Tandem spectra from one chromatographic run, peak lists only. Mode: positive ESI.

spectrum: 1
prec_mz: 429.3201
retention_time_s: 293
mass_to_charge: [100.039, 112.033, 128.038, 281.144, 313.266, 324.324, 325.330, 326.321, 327.087, 366.198, 426.222, 426.419, 427.228, 429.322]
rel_int: [4, 3, 5, 3, 3, 44, 13, 4, 3, 5, 9, 4, 5, 100]

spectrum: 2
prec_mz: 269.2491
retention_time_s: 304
mass_to_charge: [95.081, 97.060, 103.071, 107.085, 109.093, 213.034, 214.038, 225.038, 229.216, 239.054, 240.061, 241.071, 242.073, 253.081]
rel_int: [13, 14, 8, 13, 11, 48, 11, 12, 76, 10, 12, 100, 12, 8]

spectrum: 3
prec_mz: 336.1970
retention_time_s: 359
mass_to_charge: [158.060, 196.065, 224.074, 225.073, 234.118, 262.122, 280.135, 281.139, 298.308, 333.115, 334.117, 334.315, 336.195]
rel_int: [8, 5, 40, 4, 7, 5, 100, 26, 7, 7, 5, 10, 77]

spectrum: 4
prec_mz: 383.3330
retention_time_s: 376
mass_to_charge: [95.086, 109.107, 121.103, 123.112, 135.106, 149.125, 203.139, 271.200, 331.332, 334.357, 365.332, 369.318, 381.320, 383.329]
rel_int: [7, 10, 8, 12, 8, 4, 4, 4, 8, 4, 8, 5, 76, 100]

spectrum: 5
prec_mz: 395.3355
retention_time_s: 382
mass_to_charge: [93.065, 95.082, 107.084, 109.099, 123.115, 135.119, 137.128, 149.120, 275.274, 287.256, 343.349, 345.356, 393.319, 395.334]
rel_int: [5, 11, 10, 24, 8, 8, 11, 7, 6, 6, 6, 16, 42, 100]

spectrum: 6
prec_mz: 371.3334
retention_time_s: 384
mass_to_charge: [95.088, 109.101, 255.221, 286.297, 353.321, 367.276, 368.393, 369.318, 371.333]
rel_int: [10, 5, 5, 9, 9, 8, 12, 25, 100]

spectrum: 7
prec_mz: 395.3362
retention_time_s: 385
mass_to_charge: [93.065, 95.085, 107.083, 109.098, 111.111, 121.098, 151.151, 219.214, 245.196, 247.237, 259.213, 276.280, 393.326, 395.335]
rel_int: [8, 22, 6, 21, 11, 7, 11, 7, 5, 7, 8, 7, 27, 100]

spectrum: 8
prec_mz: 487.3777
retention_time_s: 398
mass_to_charge: [215.184, 228.239, 255.227, 256.269, 262.108, 283.276, 443.338, 444.325, 445.361, 446.337, 447.364, 448.367, 485.396, 487.375]
rel_int: [2, 3, 4, 2, 3, 3, 9, 6, 11, 3, 14, 3, 9, 100]

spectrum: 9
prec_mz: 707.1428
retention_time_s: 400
mass_to_charge: [431.286, 438.297, 446.286, 459.961, 494.965, 568.451, 607.392, 658.784, 663.456, 703.497, 704.482, 704.966, 705.483, 707.142]
rel_int: [5, 7, 11, 6, 7, 6, 8, 9, 11, 15, 23, 8, 21, 100]

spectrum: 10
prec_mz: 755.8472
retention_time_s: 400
mass_to_charge: [194.999, 215.113, 230.242, 233.172, 444.295, 446.285, 476.787, 488.295, 540.356, 577.376, 593.375, 722.086, 753.517, 755.844]
rel_int: [9, 7, 7, 8, 7, 13, 7, 7, 7, 7, 11, 7, 8, 100]

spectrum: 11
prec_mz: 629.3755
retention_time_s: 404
mass_to_charge: [115.078, 201.113, 312.176, 439.189, 496.309, 513.370, 621.407, 626.445, 627.484, 629.375]
rel_int: [2, 2, 2, 3, 2, 2, 2, 2, 3, 100]

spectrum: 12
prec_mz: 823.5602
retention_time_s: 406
mass_to_charge: [179.120, 511.340, 563.385, 569.869, 591.391, 665.456, 679.459, 680.482, 788.933, 789.125, 809.178, 820.539, 821.550, 823.562]
rel_int: [3, 3, 3, 4, 3, 3, 3, 3, 5, 6, 3, 5, 4, 100]

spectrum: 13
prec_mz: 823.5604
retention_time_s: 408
mass_to_charge: [247.830, 460.310, 533.351, 613.395, 651.419, 723.487, 737.014, 788.737, 809.751, 818.551, 819.547, 820.547, 821.565, 823.561]
rel_int: [3, 3, 3, 3, 4, 3, 3, 5, 4, 3, 3, 5, 4, 100]

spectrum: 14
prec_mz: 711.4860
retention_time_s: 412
mass_to_charge: [138.092, 223.810, 389.258, 431.773, 449.945, 460.292, 497.329, 547.345, 583.885, 665.434, 679.442, 693.488, 709.522, 711.482]
rel_int: [5, 4, 4, 5, 4, 6, 6, 4, 4, 7, 5, 4, 4, 100]

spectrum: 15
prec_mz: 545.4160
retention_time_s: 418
mass_to_charge: [285.306, 399.797, 439.828, 459.819, 471.341, 477.835, 478.822, 486.372, 487.375, 495.826, 528.472, 541.538, 543.440, 545.415]
rel_int: [8, 5, 7, 7, 5, 6, 7, 9, 9, 7, 12, 7, 45, 100]

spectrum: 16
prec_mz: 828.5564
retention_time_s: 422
mass_to_charge: [491.327, 504.336, 649.432, 665.443, 765.012, 786.779, 812.293, 812.556, 824.582, 825.566, 826.564, 826.744, 826.951, 828.560]
rel_int: [4, 5, 4, 4, 4, 4, 5, 6, 4, 4, 5, 8, 17, 100]

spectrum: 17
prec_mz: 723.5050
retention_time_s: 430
mass_to_charge: [439.199, 495.262, 496.271, 551.326, 685.433, 686.439]
rel_int: [5, 13, 5, 10, 100, 20]

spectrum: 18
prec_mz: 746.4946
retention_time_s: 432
mass_to_charge: [383.139, 384.148, 439.207, 440.199, 495.266, 496.271, 551.333, 552.331, 553.336, 607.395, 608.398, 609.402, 663.453, 743.846]
rel_int: [7, 5, 21, 6, 100, 39, 65, 29, 4, 24, 16, 5, 7, 5]

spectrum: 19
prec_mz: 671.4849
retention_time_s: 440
mass_to_charge: [257.147, 265.188, 511.375, 512.380, 517.460, 555.390, 567.440, 585.445, 611.472, 656.202, 667.962, 669.432, 669.926, 671.487]
rel_int: [26, 7, 100, 32, 13, 7, 13, 15, 9, 9, 12, 23, 17, 16]

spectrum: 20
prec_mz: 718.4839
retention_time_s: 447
mass_to_charge: [229.151, 331.210, 349.230, 447.293, 455.285, 485.315, 549.357, 634.412, 664.436, 714.977, 715.151, 715.652, 716.801, 718.485]
rel_int: [4, 4, 4, 4, 4, 4, 6, 6, 4, 6, 4, 5, 4, 100]

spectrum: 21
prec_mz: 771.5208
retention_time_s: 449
mass_to_charge: [497.317, 548.357, 754.506, 754.751, 755.009, 755.258, 768.345, 768.517, 769.014, 769.256, 769.520, 769.847, 770.018, 771.517]
rel_int: [11, 15, 25, 18, 18, 19, 14, 11, 31, 17, 57, 19, 22, 100]

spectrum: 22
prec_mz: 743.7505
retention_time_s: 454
mass_to_charge: [468.311, 475.331, 613.906, 721.473, 732.885, 740.177, 740.523, 740.841, 741.179, 741.506, 741.715, 741.898, 742.101, 743.748]
rel_int: [5, 5, 5, 5, 5, 11, 7, 15, 11, 9, 11, 24, 16, 100]

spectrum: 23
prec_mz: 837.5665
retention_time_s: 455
mass_to_charge: [584.398, 743.744, 800.532, 801.338, 805.955, 820.551, 820.745, 820.965, 834.960, 835.164, 835.364, 835.572, 835.765, 837.571]
rel_int: [4, 5, 5, 4, 5, 5, 6, 8, 12, 20, 29, 14, 9, 100]

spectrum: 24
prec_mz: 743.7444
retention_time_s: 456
mass_to_charge: [195.000, 428.453, 532.342, 577.483, 607.389, 663.439, 728.970, 740.482, 740.839, 741.505, 741.707, 741.910, 742.094, 743.750]
rel_int: [6, 4, 4, 14, 5, 5, 4, 5, 7, 13, 16, 10, 15, 100]

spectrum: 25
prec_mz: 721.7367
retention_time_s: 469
mass_to_charge: [555.878, 561.375, 591.391, 619.416, 629.929, 712.159, 718.624, 719.150, 719.305, 719.478, 719.650, 719.813, 719.987, 721.740]
rel_int: [5, 4, 4, 4, 3, 3, 4, 12, 5, 6, 12, 4, 8, 100]

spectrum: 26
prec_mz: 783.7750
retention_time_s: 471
mass_to_charge: [381.233, 491.319, 496.328, 620.415, 696.714, 769.265, 769.525, 770.900, 771.114, 779.946, 780.312, 780.528, 780.747, 783.774]
rel_int: [6, 4, 5, 6, 4, 5, 6, 4, 7, 11, 6, 10, 9, 100]

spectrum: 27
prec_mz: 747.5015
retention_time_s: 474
mass_to_charge: [195.000, 438.284, 665.446, 709.382, 743.489, 744.005, 744.698, 744.880, 745.124, 745.295, 745.508, 745.709, 745.874, 747.502]
rel_int: [3, 3, 5, 3, 5, 4, 8, 21, 21, 25, 41, 6, 6, 100]

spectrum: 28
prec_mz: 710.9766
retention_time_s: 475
mass_to_charge: [320.784, 403.268, 404.779, 424.273, 470.007, 563.377, 606.896, 621.411, 685.151, 701.304, 707.655, 708.053, 709.146, 710.978]
rel_int: [4, 3, 3, 4, 3, 7, 3, 3, 3, 3, 5, 6, 4, 100]

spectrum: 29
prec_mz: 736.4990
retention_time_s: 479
mass_to_charge: [409.267, 482.306, 497.319, 563.385, 613.404, 635.400, 699.467, 724.473, 732.897, 733.099, 733.284, 733.495, 733.699, 736.491]
rel_int: [4, 4, 3, 3, 3, 4, 3, 6, 11, 7, 9, 21, 3, 100]

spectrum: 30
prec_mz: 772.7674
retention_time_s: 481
mass_to_charge: [446.272, 607.411, 736.734, 737.007, 762.112, 769.260, 769.500, 770.185, 770.334, 770.512, 770.699, 770.921, 771.121, 772.766]
rel_int: [4, 4, 5, 3, 4, 5, 8, 6, 4, 4, 9, 13, 21, 100]

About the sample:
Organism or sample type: Streptomyces sp. QL37
Mass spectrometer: microTOF LC
Preparation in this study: Culture extracts diluted 1:10 and analysed by microTOF LC-MS; media controls diluted 1:10 or 1:100.
Genotype: knockout of lugOIV
Medium: minimal medium (MM)
Dataset: Streptomyces species QL37 standards
Accession: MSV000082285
